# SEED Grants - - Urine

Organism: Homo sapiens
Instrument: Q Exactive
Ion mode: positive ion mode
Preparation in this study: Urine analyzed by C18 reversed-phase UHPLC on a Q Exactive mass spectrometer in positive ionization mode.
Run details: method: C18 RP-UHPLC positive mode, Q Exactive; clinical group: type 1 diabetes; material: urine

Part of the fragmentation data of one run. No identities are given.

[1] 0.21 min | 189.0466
101.0194: 48 / 118.0460: 70 / 119.0301: 367 / 120.0309: 23 / 129.0142: 79 / 136.0565: 26 / 137.0406: 185 / 147.0249: 999 / 148.0259: 78 / 161.0518: 192 / 165.0355: 248 / 166.0365: 22 / 179.0623: 92

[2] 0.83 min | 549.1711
144.0806: 30 / 146.0599: 200 / 159.0916: 31 / 188.0705: 999 / 189.0738: 51 / 205.0971: 232

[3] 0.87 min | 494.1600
122.0270: 86 / 127.0389: 146 / 144.0806: 25 / 146.0600: 189 / 159.0916: 28 / 164.0376: 142 / 188.0705: 999 / 189.0741: 56 / 205.0972: 262 / 306.0442: 37

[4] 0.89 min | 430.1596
144.0807: 34 / 146.0599: 211 / 159.0917: 31 / 181.0719: 28 / 188.0705: 999 / 189.0740: 53 / 205.0971: 192 / 211.0575: 37

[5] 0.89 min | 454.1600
144.0806: 29 / 146.0599: 174 / 149.0593: 23 / 159.0917: 34 / 188.0705: 999 / 189.0740: 80 / 205.0970: 250 / 211.0574: 22

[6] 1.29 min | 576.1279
192.0329: 326 / 210.0436: 999 / 211.0473: 42 / 228.0542: 184 / 236.0228: 581 / 254.0332: 954 / 255.0364: 40 / 272.0435: 45 / 327.1011: 269 / 345.1120: 52 / 353.0809: 71 / 397.0704: 688 / 398.0739: 81 / 415.0808: 299

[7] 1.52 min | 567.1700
116.0019: 77 / 130.0497: 48 / 134.0126: 57 / 142.0172: 89 / 160.0277: 126 / 192.0329: 101 / 206.0488: 128 / 218.0487: 50 / 259.0748: 999 / 260.0579: 47 / 277.0852: 703 / 303.0669: 97 / 344.1282: 183 / 567.1741: 76

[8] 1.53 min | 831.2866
142.0172: 49 / 160.0281: 97 / 192.0327: 62 / 206.0491: 98 / 227.0709: 39 / 259.0749: 999 / 260.0581: 45 / 260.0818: 60 / 277.0851: 696 / 344.1292: 133 / 395.1291: 41 / 479.1938: 66 / 523.1879: 45 / 567.1769: 183

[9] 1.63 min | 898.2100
142.0180: 40 / 160.0284: 48 / 188.0367: 32 / 192.0338: 84 / 206.0488: 93 / 259.0748: 999 / 260.0588: 90 / 274.0380: 32 / 277.0851: 622 / 321.0760: 39 / 344.1281: 103 / 479.1119: 148 / 554.1414: 141 / 567.1762: 119

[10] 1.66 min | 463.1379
97.9913: 102 / 116.0018: 196 / 130.0498: 104 / 134.0124: 113 / 188.0382: 68 / 206.0488: 231 / 218.0487: 89 / 224.0594: 83 / 259.0749: 999 / 260.0568: 185 / 277.0854: 698 / 321.0759: 148 / 419.1477: 91 / 463.1394: 194

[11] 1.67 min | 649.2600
101.0848: 27 / 123.0529: 29 / 130.0497: 49 / 131.0186: 23 / 151.0476: 28 / 209.1147: 999 / 236.8743: 27 / 270.0723: 47 / 287.0994: 799 / 288.1016: 46 / 292.1379: 26 / 385.1468: 810 / 386.1508: 43 / 600.7325: 34

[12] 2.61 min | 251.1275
87.0441: 45 / 120.0808: 999 / 145.0284: 63 / 145.1014: 37 / 146.0600: 39 / 166.0863: 384 / 173.0958: 44 / 177.0547: 192 / 187.1115: 64 / 191.1065: 40 / 205.1210: 34 / 206.1175: 125 / 215.1070: 75 / 233.1168: 65

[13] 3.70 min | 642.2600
124.0759: 29 / 166.0862: 304 / 176.0706: 430 / 177.0743: 21 / 180.1018: 306 / 291.1699: 112 / 303.1695: 156 / 341.1497: 999 / 342.1529: 100 / 352.1023: 66 / 517.1818: 92

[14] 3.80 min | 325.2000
81.0700: 442 / 85.0285: 864 / 93.0699: 378 / 95.0854: 342 / 105.0699: 255 / 119.0855: 259 / 131.0853: 268 / 133.1011: 280 / 149.0962: 253 / 181.0862: 465 / 253.1578: 256 / 271.1689: 561 / 289.1790: 531 / 325.1981: 999

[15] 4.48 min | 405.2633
81.0700: 219 / 95.0854: 248 / 97.0648: 421 / 133.1010: 164 / 137.1324: 268 / 161.1325: 172 / 209.1328: 435 / 227.1431: 164 / 241.1583: 175 / 268.1819: 166 / 333.2218: 294 / 351.2321: 412 / 369.2422: 999 / 405.2673: 643

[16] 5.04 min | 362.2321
81.0700: 313 / 93.0699: 313 / 95.0854: 388 / 107.0856: 352 / 119.0853: 387 / 121.1010: 268 / 156.0655: 259 / 157.1017: 277 / 189.1276: 290 / 213.1276: 999 / 231.1383: 645 / 269.1891: 343 / 287.1991: 511 / 362.2367: 515

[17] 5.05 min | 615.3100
146.0575: 129 / 184.0731: 20 / 188.0684: 36 / 190.0836: 38 / 202.0836: 794 / 203.0872: 35 / 313.1512: 999 / 314.1559: 83 / 325.1519: 376 / 615.3132: 85

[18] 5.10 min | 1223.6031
224.0590: 25 / 240.0532: 48 / 329.1166: 191 / 347.1277: 999 / 348.1311: 86 / 359.1280: 117 / 365.1385: 267 / 370.1455: 25 / 377.1380: 31 / 452.1854: 31 / 506.1934: 28 / 508.2118: 79 / 631.2801: 179 / 632.2784: 21

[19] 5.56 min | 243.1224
83.0216: 58 / 114.0663: 88 / 116.9744: 337 / 130.0500: 85 / 132.9695: 823 / 134.9850: 103 / 150.9800: 329 / 160.9644: 864 / 178.9750: 999 / 179.1064: 31 / 191.9833: 132 / 201.9911: 72 / 219.9788: 61 / 224.1043: 108

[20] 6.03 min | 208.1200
58.0655: 30 / 70.0655: 24 / 84.9598: 999 / 102.9702: 234 / 115.9640: 29 / 117.9594: 28 / 120.0806: 31 / 120.9807: 98 / 125.9862: 113 / 143.9968: 383 / 149.0596: 41 / 162.0072: 47 / 167.0564: 191 / 190.1077: 103

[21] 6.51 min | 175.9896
69.0337: 38 / 74.9309: 75 / 98.9864: 68 / 116.9970: 89 / 130.0651: 999 / 130.1220: 71 / 131.0686: 37 / 133.9284: 56 / 135.0075: 160 / 135.0551: 52 / 151.9393: 197 / 152.9735: 51 / 153.9368: 119 / 170.9846: 53

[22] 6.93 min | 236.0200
83.0216: 221 / 98.9865: 398 / 116.9968: 415 / 134.9637: 107 / 135.0076: 552 / 152.9344: 197 / 152.9738: 798 / 159.0190: 386 / 170.9451: 630 / 170.9845: 496 / 172.9419: 278 / 172.9773: 154 / 177.0294: 999 / 194.9953: 169

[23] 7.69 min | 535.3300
57.0703: 95 / 81.9936: 41 / 170.1702: 44 / 251.0466: 563 / 307.1087: 758 / 339.9117: 45 / 345.0641: 39 / 363.1716: 999 / 364.1752: 75 / 419.2357: 396

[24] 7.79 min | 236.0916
98.9865: 243 / 116.9968: 334 / 135.0077: 252 / 152.9352: 298 / 152.9734: 416 / 154.9318: 422 / 170.9460: 843 / 170.9834: 400 / 172.9425: 999 / 172.9771: 520 / 177.0292: 338 / 190.9545: 96 / 190.9880: 97 / 236.0909: 212

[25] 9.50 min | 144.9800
62.9294: 180 / 98.0963: 29 / 103.9554: 105 / 121.9660: 999 / 144.9820: 62

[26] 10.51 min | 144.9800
62.9294: 169 / 98.0963: 29 / 103.9554: 104 / 121.9660: 999 / 144.9821: 78

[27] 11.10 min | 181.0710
65.0011: 37 / 97.0502: 38 / 105.0335: 999 / 106.0371: 199 / 116.9719: 350 / 135.0543: 74 / 139.0970: 55 / 139.9879: 279 / 164.1293: 42 / 181.0721: 89

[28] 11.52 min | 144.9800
62.9294: 192 / 98.0963: 27 / 103.9555: 100 / 121.9661: 999 / 144.9821: 66

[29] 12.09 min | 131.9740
56.9652: 139 / 61.0400: 109 / 68.0077: 242 / 72.9373: 204 / 77.0129: 639 / 86.0180: 112 / 87.0040: 288 / 88.0041: 999 / 89.0018: 448 / 97.0094: 352 / 98.0070: 165 / 113.9635: 272 / 115.9638: 235 / 131.9740: 133

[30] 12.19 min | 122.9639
56.9652: 315 / 61.0400: 33 / 70.0128: 132 / 79.0180: 999 / 88.0231: 580 / 97.0283: 22

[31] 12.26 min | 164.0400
61.0400: 82 / 72.9374: 85 / 84.9597: 405 / 102.9702: 96 / 113.9636: 171 / 116.9970: 79 / 118.9673: 126 / 119.9752: 126 / 131.9743: 94 / 132.9690: 71 / 135.0075: 133 / 139.9820: 121 / 141.0249: 999 / 164.0412: 337

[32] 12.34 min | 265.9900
90.9477: 203 / 130.0499: 208 / 134.9611: 186 / 144.9922: 211 / 148.9880: 158 / 149.9723: 135 / 163.0025: 485 / 177.9671: 999 / 191.9945: 126 / 194.9937: 149 / 195.9777: 318 / 205.9610: 98 / 210.0046: 518 / 223.9700: 166

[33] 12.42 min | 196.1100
90.9476: 380 / 90.9713: 104 / 104.9506: 87 / 108.9582: 108 / 113.9635: 416 / 121.0282: 999 / 126.9719: 94 / 131.9512: 78 / 131.9740: 250 / 134.9611: 99 / 149.9613: 189 / 172.9772: 113 / 177.9669: 456 / 196.1089: 387

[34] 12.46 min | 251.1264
61.0400: 115 / 111.0435: 59 / 114.0661: 45 / 150.9353: 331 / 168.9461: 999 / 174.9908: 68 / 190.9439: 46 / 193.0015: 111 / 208.9553: 116 / 209.1176: 298 / 209.9843: 53 / 210.9684: 208 / 211.1067: 42 / 234.0732: 40
